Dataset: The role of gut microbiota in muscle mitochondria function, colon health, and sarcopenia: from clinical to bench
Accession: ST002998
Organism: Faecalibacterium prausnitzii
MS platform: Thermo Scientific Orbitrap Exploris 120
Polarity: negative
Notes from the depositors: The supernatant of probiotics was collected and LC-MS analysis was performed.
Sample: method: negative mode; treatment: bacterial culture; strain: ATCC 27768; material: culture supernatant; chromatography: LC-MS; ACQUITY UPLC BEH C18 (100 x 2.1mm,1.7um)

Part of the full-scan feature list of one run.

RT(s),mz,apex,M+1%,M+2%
106,159.0,1.5e7,-,-
107,326.1,3.1e7,15,-
107,290.1,1.2e7,-,-
107,243.1,1.0e7,-,-
107,220.1,8.8e6,11,13
107,177.0,4.3e6,-,-
108,527.3,4.9e6,31,6
108,181.1,4.1e6,-,-
108,257.2,3.1e6,-,-
109,129.0,4.8e6,-,-
110,263.1,1.5e7,14,-
110,250.1,8.7e6,13,10
110,422.2,8.3e6,22,-
110,458.1,3.8e6,27,-
111,192.0,1.3e8,6,5
111,158.1,2.5e7,-,-
111,335.1,5.1e6,14,-
111,261.1,3.8e7,12,-
111,114.1,1.8e7,-,-
111,385.1,5.6e6,14,7
111,299.1,4.9e6,14,-
112,215.0,2.8e7,7,-
112,217.0,9.4e6,7,-
112,179.1,7.2e6,-,-
112,372.1,3.4e6,16,-
113,316.2,3.9e6,20,-
113,113.0,3.6e6,-,-
113,183.1,1.0e7,-,-
113,581.2,4.0e6,31,8
113,266.1,3.3e6,14,-
114,388.2,1.8e7,23,-
114,176.0,1.2e7,-,-
114,424.2,7.0e6,20,-
114,231.1,5.0e6,-,-
114,188.1,4.0e6,-,-
115,172.1,3.5e7,9,-
115,312.2,9.2e6,16,-
115,130.1,4.3e6,-,-
115,245.1,4.2e6,-,-
115,199.1,2.9e6,-,-
116,159.0,1.7e7,7,-
116,88.0,2.9e6,-,-
116,327.1,9.7e6,18,-
116,170.1,3.5e6,-,-
117,354.2,1.8e7,8,3
117,390.2,8.1e6,17,-
117,177.0,4.1e6,-,-
118,190.1,4.4e7,8,-
118,98.0,1.3e7,-,-
118,259.1,6.0e6,-,-
119,207.1,1.8e7,11,1
119,388.2,8.4e6,-,-
119,424.2,3.4e6,-,-
120,229.2,1.1e8,12,1
120,372.2,8.9e6,17,-
120,259.1,7.7e6,-,-
120,408.1,3.3e6,33,-
121,162.0,8.8e6,-,-
121,302.2,5.4e6,30,3
122,148.0,7.1e6,-,-
122,170.1,5.6e6,7,-
122,425.2,5.5e6,21,23
123,247.1,2.6e7,10,4
123,406.1,5.4e6,22,-
124,354.2,1.9e7,18,2
124,390.2,9.2e6,18,-
124,392.2,3.2e6,16,-
126,151.0,1.2e8,6,-
126,159.0,9.5e6,-,-
126,326.2,3.4e6,17,-
126,144.0,3.4e6,6,24
126,112.0,2.8e6,-,-
126,190.0,1.3e7,7,-
126,176.1,4.2e6,-,-
126,342.1,3.5e6,9,-
127,372.2,1.4e7,17,-
127,328.2,5.9e6,15,-
127,160.0,5.6e6,-,-
127,364.2,4.7e6,17,14
127,259.1,4.7e6,10,-
127,408.1,3.4e6,16,-
128,340.2,8.0e6,18,-
128,374.2,6.4e6,21,30
128,445.2,4.3e6,19,-
129,417.2,1.6e7,20,3
129,293.2,1.4e7,15,2
129,344.2,9.3e6,17,-
129,300.2,6.3e6,15,-
129,235.1,3.6e6,12,-
130,634.3,6.0e6,37,8
130,314.2,3.0e6,15,-
130,503.3,4.9e6,33,7
132,215.1,2.5e7,11,-
132,551.2,9.9e6,31,-
132,265.1,8.5e6,15,-
132,556.3,5.1e6,39,-
132,275.1,5.6e7,15,-
132,616.3,9.8e6,32,-
132,438.2,2.8e6,39,-
133,340.2,2.9e7,19,-
133,376.2,6.2e6,20,-
133,681.4,4.2e6,33,-
133,178.0,3.9e6,-,-
133,519.2,3.5e6,-,-
134,89.0,6.7e8,3,1
134,144.1,3.8e6,9,-
134,187.0,5.8e7,7,1
134,186.0,1.6e7,-,-
134,122.0,3.9e6,-,-
134,221.0,3.7e6,-,-
135,409.2,6.9e6,22,-
135,229.1,6.7e6,10,-
135,279.1,6.1e6,14,-
135,425.2,5.0e6,22,-
135,402.1,4.1e6,-,-
136,489.3,6.3e6,28,-
136,213.1,1.2e7,10,-
136,330.2,1.1e7,15,5
136,286.2,6.4e6,15,-
136,404.2,2.8e6,-,-
137,241.1,1.6e8,12,1
137,164.1,4.9e6,10,-
137,572.3,4.1e6,26,-
137,222.1,3.1e6,8,-
138,483.2,4.9e7,25,4
138,197.1,2.8e6,13,-
138,155.0,7.6e6,6,-
138,150.0,6.7e6,-,-
138,556.2,6.2e6,32,-
138,745.4,5.2e6,48,14
138,111.0,3.6e6,-,-
139,314.1,1.8e7,15,-
139,227.1,1.6e7,11,-
139,265.1,7.4e6,13,-
140,887.5,7.3e6,60,17
140,245.1,3.3e6,11,-
141,103.0,3.3e6,-,-
142,362.1,5.4e6,16,29
142,201.1,5.3e7,10,-
142,326.2,3.3e7,18,-
142,586.3,1.6e7,27,7
142,235.1,1.2e7,15,-
142,558.3,4.8e6,26,-
142,653.4,3.7e6,35,-
143,259.1,6.8e7,10,9
143,231.1,5.1e7,12,-
143,519.2,2.1e7,24,7
143,221.1,1.3e7,-,-
143,305.1,7.5e6,13,-
143,491.2,5.8e6,28,4
144,312.2,1.5e7,15,-
144,572.2,1.2e7,25,5
144,634.3,3.2e6,43,12
144,544.3,2.9e6,29,-
144,286.2,1.1e7,14,-
144,316.2,5.9e6,-,-
144,251.1,4.6e6,14,2
146,130.1,5.1e6,-,-
146,391.2,3.1e6,19,-
148,455.2,8.8e7,22,-
148,222.0,3.5e6,-,-
148,227.1,1.8e8,11,-
148,183.1,4.5e6,-,-
148,347.1,3.3e6,-,-
149,540.3,9.9e6,26,5
149,291.1,4.6e6,14,-
150,241.1,1.6e7,13,-
150,312.2,8.6e6,16,-
150,459.2,5.2e6,23,13
150,184.1,3.3e6,-,-
150,326.2,1.3e7,16,2
150,745.4,3.7e6,38,10
150,357.2,3.1e6,-,-
150,332.1,2.8e6,13,-
151,119.0,2.3e7,4,-
152,383.2,3.9e7,22,3
152,342.2,8.8e6,16,-
152,251.1,7.1e6,13,-
152,193.1,3.8e6,10,-
152,231.1,2.0e7,12,-
154,441.2,1.0e7,23,4
155,241.1,1.4e7,13,-
156,213.1,9.0e6,-,-
156,286.2,3.4e6,13,-
156,625.3,1.3e7,31,7
156,387.2,5.2e6,18,-
157,427.2,1.2e7,23,-
157,288.2,4.9e6,12,-
157,397.2,2.9e6,24,-
158,164.1,8.3e8,10,-
158,147.0,5.8e7,10,-
158,342.2,3.5e7,-,-
158,249.1,3.1e7,9,28
158,291.1,2.9e7,-,-
158,330.1,1.5e7,12,-
158,163.1,1.0e7,-,-
158,302.2,7.4e6,11,23
158,275.1,5.5e6,-,-
158,272.2,3.7e6,11,-
158,72.0,3.4e6,-,-
